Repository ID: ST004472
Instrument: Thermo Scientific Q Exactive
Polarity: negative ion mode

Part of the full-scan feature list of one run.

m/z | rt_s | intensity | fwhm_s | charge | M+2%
212.090 | 873 | 1.4e5 | 6 | - | -
568.984 | 873 | 1.1e5 | 7 | - | -
508.963 | 874 | 4.0e5 | 13 | - | -
680.956 | 874 | 3.6e5 | 19 | - | -
658.975 | 874 | 3.1e5 | 12 | - | -
350.044 | 874 | 2.7e5 | 15 | - | -
268.041 | 874 | 2.6e5 | 12 | - | -
512.985 | 874 | 2.3e5 | 9 | - | -
628.476 | 874 | 2.3e5 | 6 | - | -
432.046 | 874 | 2.0e5 | 8 | - | -
329.987 | 874 | 2.0e5 | 13 | - | -
582.979 | 874 | 1.8e5 | 11 | - | -
412.991 | 874 | 1.7e5 | 16 | - | -
516.951 | 874 | 1.1e5 | 7 | - | -
740.976 | 874 | 9.3e4 | 8 | - | -
836.975 | 875 | 3.5e5 | 10 | - | -
586.973 | 875 | 2.9e5 | 5 | 2 | -
514.049 | 875 | 1.4e5 | 9 | - | -
623.982 | 876 | 1.9e5 | 5 | - | -
364.059 | 876 | 1.4e5 | 13 | - | -
410.062 | 879 | 2.4e5 | 6 | - | -
838.082 | 879 | 5.6e5 | 16 | - | -
920.084 | 879 | 3.5e5 | 16 | - | -
204.988 | 879 | 3.3e5 | 6 | - | -
545.971 | 879 | 2.3e5 | 16 | - | -
76.039 | 879 | 1.7e5 | 6 | - | -
203.032 | 879 | 1.6e5 | 19 | - | -
178.972 | 879 | 9.9e4 | 6 | - | -
292.011 | 879 | 9.8e4 | 14 | - | -
155.032 | 881 | 2.9e5 | 8 | - | -
286.991 | 881 | 2.8e5 | 10 | - | -
141.123 | 881 | 1.9e5 | 9 | - | -
471.007 | 881 | 1.7e5 | 19 | - | -
122.985 | 882 | 5.8e5 | 11 | - | -
488.088 | 882 | 3.1e5 | 13 | - | -
128.004 | 882 | 2.6e5 | 39 | - | -
198.975 | 882 | 9.5e4 | 12 | - | -
140.985 | 883 | 2.7e5 | 22 | - | -
840.059 | 883 | 1.1e5 | 8 | - | -
344.812 | 883 | 9.8e4 | 18 | - | -
141.966 | 884 | 4.8e5 | 20 | - | -
570.091 | 884 | 3.5e5 | 11 | - | -
534.492 | 884 | 2.8e5 | 10 | - | -
691.186 | 884 | 1.9e5 | 19 | - | -
347.068 | 884 | 9.3e4 | 10 | - | -
709.978 | 886 | 6.7e5 | 5 | - | -
124.001 | 886 | 4.1e5 | 36 | - | -
662.009 | 886 | 3.5e5 | 5 | - | -
141.055 | 886 | 1.2e5 | 9 | - | -
776.006 | 887 | 2.2e5 | 15 | - | -
974.028 | 887 | 1.4e5 | 13 | - | -
116.972 | 888 | 6.8e5 | 41 | - | -
616.495 | 888 | 6.6e5 | 20 | - | -
390.033 | 888 | 5.5e5 | 19 | - | -
932.526 | 888 | 4.7e5 | 15 | - | -
944.506 | 888 | 4.1e5 | 16 | - | -
892.024 | 888 | 3.8e5 | 9 | - | -
400.071 | 888 | 2.5e5 | 11 | - | -
469.358 | 889 | 6.7e5 | 20 | - | -
839.044 | 889 | 4.5e5 | 16 | - | -
82.003 | 889 | 4.4e5 | 24 | - | -
227.086 | 889 | 4.3e5 | 71 | - | -
757.042 | 889 | 4.0e5 | 6 | - | -
551.451 | 889 | 3.8e5 | 18 | - | -
635.990 | 889 | 3.3e5 | 5 | - | -
563.012 | 889 | 3.3e5 | 8 | - | -
701.022 | 889 | 2.7e5 | 15 | - | -
520.481 | 889 | 1.4e5 | 26 | - | -
280.978 | 889 | 1.3e5 | 26 | - | -
222.917 | 891 | 7.7e5 | 8 | - | -
645.517 | 891 | 6.0e5 | 17 | - | -
961.546 | 891 | 4.6e5 | 13 | - | -
715.539 | 891 | 4.1e5 | 10 | - | -
669.476 | 891 | 2.5e5 | 10 | - | -
292.003 | 891 | 2.2e5 | 20 | - | -
444.984 | 891 | 1.3e5 | 15 | - | -
879.544 | 892 | 7.4e5 | 14 | - | -
493.993 | 892 | 6.4e5 | 35 | - | -
674.036 | 892 | 5.9e5 | 11 | 2 | -
785.012 | 892 | 4.5e5 | 6 | - | -
873.982 | 892 | 4.3e5 | 15 | - | -
209.999 | 892 | 3.2e5 | 21 | - | -
673.026 | 892 | 2.7e5 | 16 | - | -
97.346 | 892 | 1.2e5 | 22 | - | -
756.540 | 893 | 7.3e5 | 13 | - | -
739.499 | 893 | 6.3e5 | 16 | - | -
944.005 | 893 | 6.0e5 | 16 | - | -
926.964 | 893 | 5.8e5 | 29 | 1 | -
862.504 | 893 | 5.1e5 | 11 | - | -
537.016 | 893 | 4.5e5 | 18 | - | -
897.498 | 893 | 3.9e5 | 24 | - | -
362.981 | 893 | 3.9e5 | 9 | - | -
703.010 | 893 | 3.7e5 | 15 | - | -
632.531 | 893 | 2.8e5 | 11 | - | -
101.024 | 893 | 2.8e5 | 16 | - | -
714.432 | 893 | 1.4e5 | 14 | - | -
577.548 | 893 | 1.1e5 | 13 | - | -
715.657 | 893 | 1.0e5 | 9 | - | -
387.260 | 895 | 7.3e5 | 8 | - | -
657.497 | 895 | 7.2e5 | 18 | - | -
455.013 | 895 | 7.1e5 | 21 | - | -
635.013 | 895 | 6.1e5 | 26 | - | -
550.622 | 895 | 4.9e5 | 16 | - | -
813.014 | 895 | 4.4e5 | 24 | - | -
973.526 | 895 | 4.1e5 | 11 | - | -
903.504 | 895 | 3.6e5 | 9 | - | -
744.012 | 895 | 3.4e5 | 13 | - | -
826.015 | 895 | 3.2e5 | 14 | - | -
908.017 | 895 | 3.1e5 | 10 | - | -
592.027 | 895 | 2.9e5 | 18 | - | -
604.515 | 895 | 2.8e5 | 9 | - | -
374.004 | 895 | 2.5e5 | 14 | - | -
203.032 | 895 | 2.4e5 | 10 | - | -
874.484 | 895 | 1.4e5 | 20 | - | -
821.503 | 896 | 7.7e5 | 5 | - | -
698.999 | 896 | 4.7e5 | 11 | - | -
568.008 | 896 | 4.0e5 | 11 | - | -
914.984 | 896 | 3.9e5 | 22 | - | -
619.019 | 896 | 3.3e5 | 16 | - | -
860.994 | 896 | 2.9e5 | 11 | - | -
895.016 | 896 | 2.9e5 | 13 | - | -
955.985 | 896 | 2.8e5 | 9 | - | -
646.017 | 896 | 2.7e5 | 13 | - | -
305.856 | 896 | 2.4e5 | 17 | - | -
340.989 | 896 | 9.2e4 | 7 | - | -
82.003 | 897 | 5.4e5 | 8 | - | -
575.494 | 897 | 4.2e5 | 28 | - | -
142.075 | 897 | 3.9e5 | 14 | - | -
863.004 | 897 | 1.1e5 | 7 | - | -
447.032 | 897 | 1.1e5 | 8 | - | -
85.595 | 897 | 1.0e5 | 25 | - | -
141.066 | 898 | 7.1e5 | 29 | - | -
778.991 | 898 | 5.0e5 | 33 | - | -
791.979 | 898 | 4.7e5 | 6 | - | -
832.981 | 898 | 3.2e5 | 20 | - | -
118.969 | 898 | 3.2e5 | 6 | - | -
196.994 | 898 | 2.7e5 | 7 | - | -
594.988 | 898 | 2.4e5 | 10 | - | -
554.014 | 898 | 2.4e5 | 15 | - | -
226.027 | 898 | 2.0e5 | 7 | - | -
100.009 | 898 | 2.0e5 | 3 | - | -
668.976 | 900 | 6.2e5 | 5 | - | -
696.988 | 900 | 6.2e5 | 34 | - | -
844.962 | 900 | 5.3e5 | 31 | - | -
586.973 | 900 | 4.7e5 | 10 | - | -
750.979 | 900 | 4.5e5 | 15 | 2 | -
672.969 | 900 | 3.3e5 | 7 | - | -
710.479 | 900 | 3.1e5 | 8 | - | -
635.990 | 900 | 2.5e5 | 4 | - | -
138.020 | 900 | 2.4e5 | 7 | - | -
918.977 | 900 | 1.9e5 | 24 | - | -
504.995 | 900 | 1.1e5 | 14 | - | -
802.952 | 900 | 1.1e5 | 8 | - | -
347.020 | 901 | 3.2e5 | 6 | - | -
576.997 | 901 | 2.4e5 | 5 | - | -
82.003 | 901 | 4.0e5 | 2 | - | -
442.992 | 901 | 3.1e5 | 10 | - | -
494.994 | 901 | 1.9e5 | 6 | - | -
140.009 | 901 | 1.7e5 | 4 | - | -
390.000 | 901 | 5.1e5 | 20 | - | -
386.789 | 901 | 4.7e5 | 2 | - | -
545.971 | 901 | 2.9e5 | 7 | - | -
265.016 | 901 | 2.2e5 | 23 | - | -
512.985 | 901 | 2.1e5 | 6 | - | -
606.969 | 901 | 2.0e5 | 2 | - | -
576.973 | 901 | 2.0e5 | 1 | - | -
803.960 | 901 | 1.8e5 | 9 | - | -
551.444 | 901 | 1.7e5 | 3 | - | -
471.007 | 901 | 1.6e5 | 9 | - | -
340.050 | 901 | 1.6e5 | 3 | - | -
141.124 | 901 | 1.4e5 | 4 | - | -
532.981 | 902 | 7.0e5 | 13 | - | -
614.985 | 902 | 6.9e5 | 16 | - | -
627.975 | 902 | 4.3e5 | 15 | - | -
553.987 | 902 | 2.8e5 | 7 | 1 | -
404.997 | 902 | 2.4e5 | 2 | - | -
140.798 | 902 | 1.6e5 | 12 | - | -
97.026 | 902 | 1.6e5 | 33 | - | -
202.015 | 902 | 1.5e5 | 6 | - | -
212.090 | 902 | 1.3e5 | 7 | - | -
386.776 | 902 | 5.1e5 | 7 | - | -
171.139 | 902 | 2.4e5 | 178 | - | -
468.696 | 902 | 2.1e5 | 5 | - | -
142.996 | 902 | 7.4e5 | 58 | - | -
307.997 | 902 | 3.2e5 | 22 | - | -
740.975 | 902 | 1.9e5 | 3 | - | -
123.048 | 902 | 1.8e5 | 21 | - | -
721.958 | 902 | 1.7e5 | 2 | - | -
504.970 | 902 | 1.7e5 | 5 | - | -
792.482 | 902 | 1.5e5 | 3 | - | -
322.995 | 902 | 1.4e5 | 4 | - | -
122.985 | 902 | 1.3e5 | 3 | - | -
345.221 | 902 | 1.2e5 | 10 | - | -
762.960 | 902 | 4.4e5 | 10 | - | -
82.003 | 902 | 3.0e5 | 2 | - | -
590.966 | 902 | 2.9e5 | 11 | - | -
327.050 | 902 | 2.4e5 | 1 | - | -
141.053 | 902 | 1.9e5 | 3 | - | -
228.118 | 902 | 1.8e5 | 38 | - | -
155.032 | 902 | 1.7e5 | 6 | - | -
184.092 | 902 | 1.6e5 | 5 | - | -
713.957 | 902 | 1.6e5 | 8 | - | -
282.957 | 902 | 1.4e5 | 4 | - | -
182.012 | 903 | 5.2e5 | 26 | - | -
680.956 | 903 | 4.7e5 | 10 | 1 | -
549.951 | 903 | 3.8e5 | 18 | - | -
365.031 | 903 | 1.4e5 | 3 | - | -
100.009 | 903 | 1.8e5 | 7 | - | -
368.051 | 903 | 1.4e5 | 2 | - | -
247.984 | 904 | 2.3e5 | 13 | - | -
472.003 | 904 | 1.9e5 | 15 | - | -
292.003 | 904 | 1.2e5 | 2 | - | -
374.004 | 904 | 1.2e5 | 2 | - | -
330.999 | 904 | 1.2e5 | 5 | - | -
375.178 | 904 | 1.7e5 | 9 | - | -
530.006 | 904 | 1.3e5 | 3 | - | -
639.954 | 904 | 1.3e5 | 3 | - | -
201.020 | 904 | 4.9e5 | 16 | - | -
258.047 | 904 | 2.6e5 | 8 | - | -
329.987 | 904 | 2.4e5 | 9 | - | -
176.043 | 904 | 1.4e5 | 32 | - | -
450.979 | 905 | 5.8e5 | 14 | - | -
117.001 | 905 | 1.6e5 | 7 | - | -
263.147 | 905 | 1.1e5 | 8 | - | -
638.945 | 905 | 1.0e5 | 2 | - | -
122.022 | 905 | 6.3e5 | 22 | - | -
73.029 | 905 | 4.5e5 | 19 | - | -
82.003 | 905 | 2.5e5 | 2 | - | -
267.090 | 905 | 2.4e5 | 7 | - | -
221.154 | 905 | 1.2e5 | 3 | - | -
225.994 | 905 | 3.7e5 | 16 | - | -
92.034 | 905 | 2.3e5 | 12 | - | -
115.076 | 905 | 2.2e5 | 177 | - | -
426.960 | 905 | 1.8e5 | 2 | - | -
222.030 | 905 | 1.8e5 | 6 | - | -
565.968 | 905 | 1.2e5 | 3 | - | -
457.181 | 905 | 1.1e5 | 2 | - | -
364.960 | 905 | 1.1e5 | 4 | - | -
180.037 | 906 | 6.7e5 | 12 | - | -
389.290 | 906 | 3.8e5 | 46 | 1 | -
318.068 | 906 | 3.2e5 | 19 | - | -
598.953 | 906 | 2.5e5 | 6 | - | -
508.963 | 906 | 2.0e5 | 5 | - | -
516.950 | 906 | 1.5e5 | 11 | - | -
215.014 | 906 | 2.1e5 | 7 | - | -
655.107 | 906 | 2.1e5 | 10 | - | -
417.321 | 906 | 1.7e5 | 2 | - | -
227.004 | 906 | 1.6e5 | 7 | - | -
168.066 | 906 | 1.2e5 | 7 | - | -
181.087 | 906 | 1.1e5 | 13 | - | -
410.061 | 906 | 1.1e5 | 2 | - | -
180.931 | 906 | 1.0e5 | 6 | - | -
360.989 | 906 | 4.0e5 | 17 | - | -
137.027 | 906 | 2.8e5 | 10 | - | -
278.986 | 906 | 2.5e5 | 12 | - | -
448.003 | 906 | 1.8e5 | 21 | - | -
224.999 | 906 | 1.5e5 | 9 | - | -
479.479 | 906 | 9.3e4 | 2 | - | -
368.976 | 907 | 6.4e5 | 15 | - | -
197.048 | 907 | 6.0e5 | 8 | - | -
265.074 | 907 | 3.3e5 | 14 | - | -
313.103 | 907 | 2.6e5 | 4 | - | -
76.970 | 907 | 2.3e5 | 9 | - | -
222.034 | 907 | 2.0e5 | 3 | - | -
248.986 | 907 | 1.0e5 | 2 | - | -
281.051 | 907 | 1.0e5 | 2 | - | -
303.033 | 907 | 1.0e5 | 2 | - | -
197.093 | 907 | 9.3e4 | 4 | - | -
82.003 | 907 | 2.8e5 | 4 | - | -
222.917 | 907 | 2.7e5 | 3 | - | -
101.006 | 907 | 1.9e5 | 7 | - | -
166.062 | 907 | 1.1e5 | 7 | - | -
130.060 | 907 | 1.1e5 | 5 | - | -
217.011 | 907 | 9.7e4 | 6 | - | -
759.093 | 907 | 9.4e4 | 2 | - | -
143.071 | 908 | 1.0e5 | 171 | - | -
185.076 | 908 | 3.6e5 | 10 | - | -
352.212 | 908 | 2.4e5 | 7 | - | -
239.077 | 908 | 1.2e5 | 6 | - | -
183.013 | 908 | 1.0e5 | 2 | - | -
528.971 | 908 | 9.5e4 | 4 | - | -
118.051 | 908 | 3.2e5 | 15 | - | -
178.961 | 908 | 1.4e5 | 7 | - | -
171.102 | 908 | 9.1e4 | 171 | - | -
118.975 | 909 | 2.1e5 | 8 | - | -
136.051 | 909 | 1.9e5 | 25 | - | -
328.058 | 909 | 1.9e5 | 21 | - | -
245.097 | 909 | 9.7e4 | 2 | - | -
633.125 | 909 | 3.1e5 | 27 | - | -
93.045 | 909 | 1.9e5 | 12 | - | -
98.975 | 909 | 9.8e4 | 5 | - | -
434.947 | 909 | 1.4e5 | 10 | - | -
286.973 | 910 | 5.2e5 | 19 | - | -
110.072 | 910 | 1.3e5 | 11 | - | -
263.096 | 910 | 1.2e5 | 4 | - | -
137.035 | 910 | 9.2e4 | 6 | - | -
116.928 | 910 | 3.2e5 | 7 | - | -
235.181 | 910 | 1.5e5 | 9 | - | -
98.974 | 910 | 1.2e5 | 9 | - | -
344.958 | 910 | 1.6e5 | 3 | - | -
257.015 | 910 | 1.1e5 | 5 | - | -
527.969 | 911 | 6.4e5 | 30 | - | -
78.959 | 911 | 3.2e5 | 1 | - | -
158.988 | 911 | 3.0e5 | 51 | - | -
106.041 | 911 | 1.2e5 | 19 | - | -
243.083 | 911 | 1.6e5 | 22 | - | -
365.051 | 911 | 1.1e5 | 45 | - | -
231.135 | 911 | 1.2e5 | 7 | - | -
283.028 | 912 | 2.6e5 | 23 | - | -
258.986 | 912 | 2.4e5 | 12 | - | -
157.994 | 912 | 1.7e5 | 39 | - | -
204.970 | 912 | 5.0e5 | 29 | - | -
222.916 | 912 | 2.5e5 | 7 | - | -
305.570 | 912 | 2.0e5 | 5 | - | -
352.945 | 912 | 1.6e5 | 19 | - | -
304.856 | 912 | 1.3e5 | 6 | - | -
73.029 | 913 | 4.3e5 | 3 | - | -
115.040 | 913 | 4.0e5 | 24 | - | -
83.025 | 913 | 5.4e5 | 6 | - | -
104.035 | 913 | 4.7e5 | 16 | - | -
85.999 | 913 | 4.2e5 | 6 | - | -
74.024 | 913 | 1.6e5 | 126 | - | -
135.045 | 913 | 1.6e5 | 174 | - | -
262.954 | 913 | 1.5e5 | 16 | - | -
224.165 | 914 | 5.8e5 | 11 | 1 | -
320.047 | 914 | 2.0e5 | 5 | - | -
96.969 | 914 | 3.2e5 | 11 | - | -
278.000 | 914 | 2.9e5 | 7 | - | -
316.059 | 914 | 1.9e5 | 16 | - | -
162.940 | 914 | 9.3e4 | 6 | - | -
101.981 | 915 | 2.5e5 | 3 | - | -
232.979 | 915 | 1.6e5 | 11 | - | -
281.107 | 915 | 5.7e5 | 10 | 1 | -
73.029 | 915 | 4.7e5 | 2 | - | -
83.025 | 915 | 7.0e5 | 3 | - | -
105.989 | 915 | 4.1e5 | 7 | - | -
135.971 | 916 | 1.3e5 | 9 | - | -
189.012 | 916 | 9.9e4 | 4 | - | -
148.970 | 916 | 9.7e4 | 5 | - | -
176.983 | 916 | 5.1e5 | 32 | - | -
195.050 | 916 | 2.4e5 | 14 | - | -
119.976 | 916 | 2.3e5 | 8 | - | -
223.124 | 916 | 2.1e5 | 5 | - | -
78.959 | 916 | 3.4e5 | 4 | - | -
239.039 | 916 | 3.1e5 | 10 | - | -
201.071 | 916 | 2.6e5 | 11 | - | -
76.970 | 916 | 2.3e5 | 3 | - | -
120.012 | 916 | 1.3e5 | 9 | - | -
239.077 | 916 | 9.3e4 | 6 | - | -
236.952 | 917 | 5.3e5 | 6 | - | -
101.981 | 917 | 2.5e5 | 12 | - | -
89.024 | 917 | 3.7e5 | 14 | - | -
96.976 | 918 | 2.6e5 | 12 | - | -
76.970 | 918 | 2.6e5 | 4 | - | -
98.024 | 918 | 3.6e5 | 127 | - | -
154.947 | 918 | 4.1e5 | 10 | - | -
117.928 | 918 | 3.4e5 | 9 | 1 | -
156.997 | 918 | 1.9e5 | 24 | - | -
200.023 | 918 | 1.7e5 | 10 | - | -
115.920 | 918 | 1.4e5 | 11 | - | -
159.939 | 918 | 1.0e5 | 10 | - | -
173.957 | 918 | 1.0e5 | 10 | - | -
172.957 | 919 | 7.4e5 | 13 | - | -
138.020 | 919 | 4.5e5 | 18 | - | -
235.953 | 919 | 2.1e5 | 9 | - | -
114.934 | 919 | 1.6e5 | 6 | - | -
160.935 | 919 | 1.0e5 | 9 | - | -
194.905 | 919 | 5.3e5 | 43 | - | -
118.051 | 919 | 2.5e5 | 40 | - | -
118.926 | 919 | 1.0e5 | 7 | - | -
99.925 | 919 | 2.2e5 | 10 | - | -
158.939 | 920 | 7.3e5 | 9 | - | -
255.232 | 920 | 3.3e5 | 174 | - | -
180.077 | 920 | 1.0e5 | 35 | - | -
78.959 | 920 | 3.4e5 | 3 | - | -
95.025 | 920 | 1.2e5 | 170 | - | -
87.045 | 920 | 1.5e5 | 64 | - | -
116.972 | 920 | 1.4e5 | 2 | - | -
117.019 | 920 | 1.2e5 | 4 | - | -
223.124 | 920 | 1.0e5 | 5 | - | -
138.020 | 922 | 4.3e5 | 7 | - | -
115.040 | 922 | 3.4e5 | 2 | - | -
283.264 | 922 | 1.6e5 | 73 | 1 | -
131.090 | 922 | 1.1e5 | 98 | - | -
129.092 | 922 | 1.4e5 | 77 | - | -
73.029 | 923 | 4.6e5 | 162 | - | -
89.024 | 923 | 3.5e5 | 2 | - | -
100.985 | 923 | 1.1e5 | 34 | - | -
144.975 | 923 | 9.8e4 | 26 | - | -
85.999 | 923 | 5.6e5 | 43 | - | -
117.019 | 924 | 1.2e5 | 142 | - | -
112.985 | 925 | 1.0e5 | 48 | - | -
101.060 | 925 | 2.5e5 | 99 | - | -
78.959 | 927 | 3.7e5 | 11 | - | -
270.942 | 928 | 1.3e5 | 47 | - | -
83.025 | 932 | 7.7e5 | 162 | - | -
199.170 | 934 | 1.3e5 | 81 | - | -
689.294 | 935 | 1.5e5 | 8 | - | -
186.103 | 935 | 1.5e5 | 50 | - | -
665.213 | 935 | 9.4e4 | 11 | - | -
